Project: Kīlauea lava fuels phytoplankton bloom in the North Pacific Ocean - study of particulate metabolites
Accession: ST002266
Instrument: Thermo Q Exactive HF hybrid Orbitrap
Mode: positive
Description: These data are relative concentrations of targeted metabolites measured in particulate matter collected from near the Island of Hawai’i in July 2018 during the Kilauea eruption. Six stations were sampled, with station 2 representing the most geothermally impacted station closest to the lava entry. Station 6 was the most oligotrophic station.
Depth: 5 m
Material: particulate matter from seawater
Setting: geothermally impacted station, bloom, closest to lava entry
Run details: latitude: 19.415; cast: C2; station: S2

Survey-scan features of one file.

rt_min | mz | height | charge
8.70 | 102.034 | 2.3e7 | -
8.86 | 123.041 | 9.6e5 | -
8.88 | 274.274 | 1.1e6 | 1
8.98 | 314.185 | 1.5e6 | 1
9.06 | 274.274 | 6.5e7 | 1
9.06 | 111.039 | 5.1e6 | -
9.07 | 208.039 | 3.3e6 | 1
9.07 | 180.044 | 2.5e6 | 1
9.10 | 230.248 | 2.5e6 | 1
9.10 | 123.041 | 9.6e5 | -
9.11 | 188.062 | 2.3e6 | 2
9.12 | 118.065 | 5.5e6 | 1
9.21 | 194.118 | 1.4e6 | -
9.25 | 290.269 | 1.1e6 | 1
9.31 | 139.018 | 1.1e7 | 1
9.51 | 110.020 | 7.6e6 | 1
9.55 | 173.030 | 1.2e6 | -
9.60 | 415.212 | 1.4e6 | 1
9.60 | 432.238 | 9.6e5 | 1
9.64 | 288.290 | 9.7e5 | 1
10.08 | 149.023 | 2.1e6 | 1
10.12 | 269.211 | 9.7e5 | 1
10.15 | 302.305 | 2.0e6 | 1
10.25 | 277.180 | 1.2e6 | 1
10.88 | 123.049 | 1.6e6 | -
10.96 | 313.143 | 2.5e6 | 1
10.96 | 149.023 | 1.5e6 | 1
11.17 | 122.547 | 1.4e7 | -
11.17 | 196.017 | 9.6e5 | -
11.71 | 270.279 | 1.3e6 | 1
11.92 | 425.287 | 1.3e6 | 1
12.26 | 198.011 | 2.3e6 | 1
13.10 | 338.342 | 9.7e5 | 1
14.43 | 537.536 | 1.5e6 | 1
14.79 | 565.567 | 1.3e6 | 1
14.90 | 663.454 | 1.4e6 | 1
15.96 | 94.046 | 1.7e6 | -
